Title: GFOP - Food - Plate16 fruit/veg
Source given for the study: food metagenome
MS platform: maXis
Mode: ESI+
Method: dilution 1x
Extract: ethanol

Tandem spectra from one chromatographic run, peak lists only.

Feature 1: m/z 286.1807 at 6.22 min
115.0530 <0.04> 135.0436 <0.04> 142.0650 <1.00> 143.0692 <0.11> 144.0791 <0.02> 156.0799 <0.09> 160.0751 <0.10> 170.0584 <0.07> 170.0914 <0.03> 181.0871 <0.04> 182.0949 <0.02> 184.1125 <0.06> 196.1119 <0.03> 198.1286 <0.47> 199.1317 <0.04> 201.0544 <0.04> 212.1051 <0.04> 226.1188 <0.04> 256.0611 <0.06> 268.0610 <0.05> 273.0657 <0.10>

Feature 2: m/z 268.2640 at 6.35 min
95.0866 <0.05> 180.0811 <0.06> 181.0897 <0.10> 194.1001 <0.10> 196.0794 <0.07> 208.1089 <0.11> 209.1179 <0.07> 212.0750 <0.06> 220.1099 <0.07> 223.1328 <0.08> 224.1062 <0.06> 229.0767 <0.06> 257.0690 <0.18> 268.2626 <1.00>

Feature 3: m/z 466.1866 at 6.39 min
107.0853 <0.02> 135.1146 <0.02> 145.0526 <0.06> 173.0480 <0.05> 189.0552 <0.13> 190.0618 <0.02> 191.0573 <0.08> 192.0595 <0.02> 203.0717 <0.02> 206.0809 <1.00> 207.0847 <0.12> 243.1037 <0.03> 261.1121 <0.02>

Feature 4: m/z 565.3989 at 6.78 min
189.0547 <0.04> 243.1023 <0.02> 256.1586 <0.02> 261.1126 <0.04> 265.1638 <0.04> 314.1906 <0.07> 314.6924 <0.03> 321.7016 <0.08> 322.2047 <0.04> 347.2340 <0.03> 356.2373 <1.00> 356.7390 <0.54> 357.2406 <0.15> 357.7421 <0.03> 358.2350 <0.02> 365.2421 <0.24> 365.7441 <0.13> 366.2447 <0.03> 456.3155 <0.07> 456.8166 <0.06>

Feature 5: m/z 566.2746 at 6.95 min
173.0599 <0.02> 175.0376 <0.03> 177.0553 <0.02> 182.0951 <0.05> 187.0402 <0.06> 189.0543 <0.67> 190.0585 <0.08> 196.1119 <0.02> 198.1290 <0.02> 200.1073 <0.02> 201.0545 <0.11> 212.1069 <0.04> 219.0659 <0.03> 243.1015 <1.00> 244.1049 <0.20> 245.1096 <0.02> 250.1604 <0.06> 261.1122 <0.34> 262.1166 <0.06> 264.1424 <0.03> 266.1542 <0.06> 268.1688 <0.18> 269.1727 <0.03> 279.1231 <0.03> 280.0834 <0.02> 284.1640 <0.04> 286.0718 <0.05> 288.0879 <0.02> 356.2362 <0.27> 356.7389 <0.11> 357.2398 <0.04> 365.2411 <0.05> 365.7411 <0.02> 456.3141 <0.02>

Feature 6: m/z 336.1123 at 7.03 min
105.0669 <0.15> 107.0847 <0.17> 129.0228 <0.10> 131.0474 <0.09> 135.1189 <0.09> 147.0335 <0.23> 151.0338 <0.18> 159.0437 <0.15> 160.0375 <0.18> 165.0426 <0.11> 168.0467 <0.19> 177.0488 <1.00> 186.0555 <0.11> 187.0399 <0.13> 189.0542 <0.59> 203.0351 <0.24> 215.0333 <0.61> 234.0379 <0.25> 235.1005 <0.09> 243.0419 <0.41> 249.0436 <0.09> 258.9964 <0.11> 260.0533 <0.82> 265.0414 <0.14> 269.0587 <0.70> 276.9986 <0.18> 283.0508 <0.22> 283.0875 <0.12> 291.0865 <0.10> 293.0302 <0.15> 295.0139 <0.39> 299.0553 <0.15> 300.0603 <0.12> 317.0691 <0.85> 320.0568 <0.18> 321.0592 <0.10>

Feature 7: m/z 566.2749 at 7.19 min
131.0484 <0.02> 177.0550 <0.02> 187.0398 <0.03> 189.0546 <1.00> 190.0580 <0.11> 201.0546 <0.03> 203.0696 <0.02> 243.1017 <0.44> 244.1051 <0.08> 261.1121 <0.68> 262.1157 <0.12> 266.1551 <0.02> 279.1228 <0.04>

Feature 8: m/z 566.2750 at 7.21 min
187.0398 <0.03> 189.0544 <1.00> 190.0588 <0.11> 196.1122 <0.02> 201.0573 <0.04> 243.1022 <0.45> 244.1056 <0.08> 261.1121 <0.66> 262.1151 <0.12> 266.1540 <0.04> 268.1694 <0.02> 279.1235 <0.04> 286.0731 <0.08> 287.0768 <0.03> 288.0862 <0.02> 551.2162 <0.02>

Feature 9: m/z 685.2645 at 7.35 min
163.0421 <0.09> 189.0533 <0.07> 200.1081 <0.15> 203.0354 <0.05> 217.1578 <0.09> 219.0619 <0.08> 220.0677 <0.05> 221.0746 <0.06> 242.0553 <0.50> 243.0602 <0.08> 254.1554 <0.09> 255.0597 <0.13> 260.0641 <0.15> 271.0554 <0.23> 272.0659 <0.48> 273.0728 <0.14> 274.0479 <0.05> 283.0969 <0.05> 289.0981 <0.16> 292.1264 <0.05> 313.1045 <0.86> 314.1089 <0.22> 315.1206 <0.06> 357.1353 <0.14> 381.2010 <0.05> 399.1510 <0.04> 425.1943 <0.07> 483.2339 <0.18> 484.2438 <0.52> 485.2502 <0.14> 561.3949 <0.41> 562.4115 <0.08> 605.4233 <1.00> 606.4268 <0.39> 607.4275 <0.08> 685.2603 <0.64>

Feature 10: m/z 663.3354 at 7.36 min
133.0840 <0.03> 153.1253 <0.05> 177.1139 <0.01> 189.0557 <0.03> 203.0334 <0.10> 204.0357 <0.01> 207.0654 <0.01> 215.0317 <0.01> 219.0643 <0.40> 219.1721 <0.01> 220.0671 <0.05> 243.1052 <0.02> 261.1148 <0.02> 269.0549 <0.03> 273.1135 <0.05> 291.1212 <0.08> 292.1242 <0.02> 335.0753 <0.02> 336.1107 <0.03> 345.1173 <0.03> 415.2575 <0.02> 543.3882 <0.03> 561.3945 <0.02> 562.4076 <0.01> 622.0339 <0.04> 661.3887 <0.02> 663.3352 <1.00>

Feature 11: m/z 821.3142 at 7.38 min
153.1278 <0.02> 189.0554 <0.05> 203.0329 <0.02> 219.0665 <0.02> 243.1011 <0.03> 244.1059 <0.02> 261.1130 <0.10> 262.1143 <0.05> 266.1540 <0.02> 283.0927 <0.09> 284.0975 <0.02> 299.0911 <0.02> 301.1057 <0.06> 317.0733 <0.02> 335.0851 <0.05> 336.0861 <0.01> 353.0858 <0.01> 475.1724 <0.01> 543.2004 <0.10> 544.2050 <0.04> 559.1976 <0.04> 560.2009 <0.02> 561.2092 <0.26> 562.2121 <0.08> 563.2194 <0.02> 633.2797 <0.01> 653.2410 <0.03> 653.7473 <0.02> 654.7499 <0.01> 693.4782 <0.17> 694.4824 <0.06> 695.4937 <0.01> 737.5107 <0.02> 738.5013 <0.02> 819.2997 <0.08> 821.3143 <1.00>

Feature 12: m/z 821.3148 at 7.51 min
189.0552 <0.03> 190.0598 <0.01> 243.1025 <0.03> 244.1050 <0.01> 261.1123 <0.06> 262.1163 <0.04> 263.1188 <0.01> 275.1263 <0.01> 283.0947 <0.21> 284.0991 <0.04> 285.1000 <0.01> 301.1055 <0.07> 302.1089 <0.01> 525.1884 <0.02> 526.1985 <0.01> 543.1998 <0.17> 544.2035 <0.05> 545.2089 <0.01> 561.2098 <0.19> 562.2134 <0.06> 563.2148 <0.01> 579.2227 <0.01> 821.3140 <1.00>

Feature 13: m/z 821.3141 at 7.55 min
189.0547 <0.04> 190.0567 <0.02> 243.1013 <0.06> 244.1049 <0.02> 245.1126 <0.01> 261.1119 <0.07> 262.1156 <0.05> 263.1187 <0.02> 283.0943 <0.27> 284.0991 <0.05> 285.0979 <0.01> 301.1052 <0.09> 302.1052 <0.01> 489.1512 <0.01> 521.2215 <0.01> 523.2224 <0.01> 525.1902 <0.03> 543.2001 <0.21> 544.2035 <0.07> 545.2056 <0.01> 561.2103 <0.23> 562.2122 <0.07> 563.2126 <0.02> 579.2255 <0.01> 821.3131 <1.00>

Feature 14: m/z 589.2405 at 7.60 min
95.0844 <0.03> 135.1171 <0.10> 153.1256 <0.11> 158.0169 <0.03> 159.0440 <0.03> 163.0396 <0.10> 187.0382 <0.04> 189.0566 <0.15> 201.0545 <0.03> 219.1756 <0.03> 231.0488 <0.03> 243.1031 <0.23> 244.1008 <0.04> 254.0909 <0.05> 261.1093 <0.12> 283.0946 <0.65> 284.0951 <0.09> 291.2315 <0.03> 327.1171 <0.04> 329.1378 <1.00> 330.1386 <0.20> 383.2129 <0.03> 517.3047 <0.03> 587.2475 <0.04> 589.2413 <0.79>

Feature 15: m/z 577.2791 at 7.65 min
93.0696 <0.05> 107.0862 <0.08> 127.0384 <0.04> 135.1180 <0.10> 147.1155 <0.03> 153.1268 <0.05> 157.1021 <0.04> 163.0392 <1.00> 164.0425 <0.04> 175.0393 <0.09> 175.1493 <0.04> 181.1576 <0.11> 187.0356 <0.08> 189.0548 <0.84> 189.1626 <0.06> 190.0594 <0.11> 199.1692 <0.06> 201.0551 <0.09> 217.1585 <0.10> 235.1696 <0.45> 236.1724 <0.06> 237.1830 <0.09> 243.1027 <0.51> 244.1026 <0.06> 261.1127 <0.34> 262.1145 <0.05> 283.0936 <0.20> 284.0959 <0.04> 297.1525 <0.04> 301.1035 <0.06> 325.2038 <0.05> 343.2144 <0.07> 543.2001 <0.06> 574.3429 <0.04> 575.3533 <0.05> 575.3885 <0.08>

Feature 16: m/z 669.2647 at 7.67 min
196.0128 <0.06> 203.0333 <0.02> 204.0372 <0.02> 214.0244 <0.06> 240.0034 <0.29> 241.0058 <0.04> 266.0893 <0.02> 267.0969 <0.05> 283.0943 <1.00> 284.0988 <0.17> 409.1643 <0.05> 484.1130 <0.67> 485.1179 <0.36> 486.1205 <0.07> 622.0325 <0.04> 669.2668 <0.86>

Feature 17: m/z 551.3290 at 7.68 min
133.1006 <0.04> 135.1169 <0.02> 137.0972 <0.04> 181.0885 <0.03> 181.1587 <0.03> 182.0966 <0.11> 184.1134 <0.03> 191.1407 <0.04> 194.0972 <0.05> 196.1122 <0.03> 198.0949 <0.03> 198.1274 <0.16> 199.1329 <0.03> 200.1079 <0.19> 201.1145 <0.03> 210.0910 <0.04> 212.1073 <0.29> 213.1108 <0.06> 219.0675 <0.06> 235.1350 <0.04> 250.1597 <0.23> 251.1609 <0.04> 251.2013 <0.09> 262.1591 <0.02> 266.1546 <0.08> 268.1700 <1.00> 269.1732 <0.24> 270.1720 <0.03> 533.3137 <0.05>

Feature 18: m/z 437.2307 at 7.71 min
163.1119 <0.02> 189.0553 <0.02> 190.0563 <0.02> 219.1747 <0.13> 220.1773 <0.05> 225.0544 <0.04> 241.0468 <0.02> 242.0542 <0.10> 243.0585 <0.02> 263.1213 <0.02> 283.0952 <0.15> 284.0998 <0.03> 301.1068 <0.04> 318.2773 <0.02> 335.0833 <0.03> 435.2168 <0.27> 437.2312 <1.00>

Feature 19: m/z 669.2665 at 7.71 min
133.0846 <0.02> 133.1022 <0.02> 153.1329 <0.02> 203.0331 <0.04> 203.1810 <0.03> 214.0235 <0.06> 240.0036 <0.28> 241.0059 <0.03> 243.1078 <0.02> 266.0913 <0.04> 267.0988 <0.04> 283.0941 <1.00> 284.0975 <0.18> 285.0913 <0.02> 315.1236 <0.02> 409.1619 <0.07> 465.2269 <0.04> 467.2369 <0.03> 484.1128 <0.69> 485.1184 <0.31> 486.1212 <0.07> 487.1427 <0.02> 622.0275 <0.07> 669.2670 <0.98>

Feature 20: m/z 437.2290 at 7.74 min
219.1742 <0.10> 220.1767 <0.02> 242.0547 <0.02> 283.0926 <0.18> 284.0960 <0.02> 300.1874 <0.02> 301.1094 <0.03> 317.1817 <0.12> 318.2827 <0.03> 335.1897 <0.10> 336.1966 <0.03> 435.1118 <0.02> 435.2164 <1.00> 437.2292 <0.19>

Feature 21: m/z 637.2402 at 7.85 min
153.1283 <0.03> 163.0411 <0.03> 179.1049 <0.02> 189.0550 <0.05> 203.0354 <0.03> 212.0437 <0.20> 213.0494 <0.03> 219.0657 <0.06> 225.0512 <0.05> 230.0550 <0.07> 241.0483 <0.06> 242.0553 <0.39> 243.0596 <0.06> 243.0996 <0.05> 261.1078 <0.05> 265.0837 <0.07> 266.0903 <0.14> 267.0959 <0.06> 281.0793 <0.33> 282.0855 <0.45> 283.0942 <1.00> 284.0986 <0.20> 285.1008 <0.03> 289.1382 <0.02> 368.1606 <0.12> 435.2153 <0.27> 436.2208 <0.27> 437.2238 <0.08> 484.1093 <0.03> 637.2407 <0.39>

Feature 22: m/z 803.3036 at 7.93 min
189.0549 <0.03> 243.1012 <0.05> 244.1041 <0.03> 261.1121 <0.03> 262.1163 <0.02> 283.0945 <0.17> 284.0985 <0.02> 543.1993 <0.59> 544.2037 <0.19> 545.2064 <0.04> 803.3041 <1.00>

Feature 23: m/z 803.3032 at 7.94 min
189.0543 <0.03> 190.0596 <0.01> 243.1027 <0.09> 244.1066 <0.06> 245.1072 <0.02> 261.1115 <0.05> 262.1151 <0.02> 283.0939 <0.17> 284.0959 <0.02> 543.1992 <0.64> 544.2018 <0.19> 545.2054 <0.04> 803.3035 <1.00>

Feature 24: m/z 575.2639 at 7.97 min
93.0703 <0.03> 107.0854 <0.04> 131.0511 <0.03> 135.1163 <0.27> 136.1199 <0.03> 153.1281 <0.45> 154.1299 <0.07> 163.0390 <0.52> 164.0423 <0.05> 175.0374 <0.03> 187.0403 <0.03> 189.0549 <1.00> 190.0577 <0.13> 201.0553 <0.05> 243.1017 <0.36> 244.1054 <0.06> 261.1123 <0.56> 262.1165 <0.08> 279.1227 <0.03> 297.1513 <0.02> 315.1617 <0.02>

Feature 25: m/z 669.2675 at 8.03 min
230.0545 <0.02> 283.0948 <0.03> 287.1262 <0.45> 288.1298 <0.09> 313.1057 <0.02> 315.1207 <1.00> 316.1238 <0.19> 317.1258 <0.02> 332.1230 <0.03> 333.1306 <0.02> 377.1373 <0.19> 378.1403 <0.05> 400.1872 <0.08> 467.2412 <0.16> 468.2481 <0.31> 469.2515 <0.08> 669.2673 <0.53>

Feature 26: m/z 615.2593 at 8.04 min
107.0854 <0.04> 135.1173 <0.08> 153.1279 <0.05> 187.0376 <0.02> 189.0542 <0.50> 190.0578 <0.05> 203.0341 <1.00> 204.0377 <0.14> 215.0340 <0.11> 243.1017 <0.32> 244.1073 <0.06> 261.1123 <0.28> 262.1148 <0.06> 279.1229 <0.03> 337.1431 <0.03> 355.1543 <0.15> 356.1555 <0.03>

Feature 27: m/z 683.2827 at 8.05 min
153.1279 <0.03> 189.0544 <0.02> 196.0122 <0.03> 214.0213 <0.03> 240.0037 <0.23> 266.0929 <0.03> 267.0995 <0.04> 283.0941 <1.00> 284.0984 <0.18> 285.0971 <0.02> 301.1440 <0.02> 329.1373 <0.04> 423.1777 <0.06> 484.1137 <0.66> 485.1182 <0.33> 486.1209 <0.09> 683.2831 <0.92>

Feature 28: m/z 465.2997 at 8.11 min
95.0875 <0.08> 98.9832 <0.20> 127.0152 <0.26> 155.0104 <0.53> 165.0942 <0.06> 183.0409 <0.50> 201.0507 <0.16> 203.0352 <0.08> 226.0952 <0.06> 244.1010 <0.06> 263.0692 <0.06> 265.2523 <0.06> 269.0585 <0.10> 280.0885 <0.09> 289.0904 <0.06> 329.1396 <0.42> 330.1441 <0.06> 335.0790 <0.11> 336.1074 <0.07> 337.2777 <0.12> 339.2905 <1.00> 340.2958 <0.25> 463.3008 <0.06>

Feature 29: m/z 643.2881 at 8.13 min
283.0939 <0.08> 301.1412 <0.13> 329.1365 <1.00> 330.1396 <0.21> 331.1416 <0.03> 337.1414 <0.08> 481.2567 <0.11> 482.2603 <0.07> 643.2878 <0.81>

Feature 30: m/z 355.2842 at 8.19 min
107.0860 <0.04> 109.1009 <0.05> 135.1158 <0.10> 147.0431 <0.11> 147.1168 <0.03> 153.1282 <0.10> 159.0458 <0.03> 189.0530 <0.04> 202.0272 <0.04> 203.0338 <1.00> 204.0390 <0.11> 252.9980 <0.03> 263.2370 <0.03> 317.1777 <0.05> 335.1861 <0.05> 355.2802 <0.57>
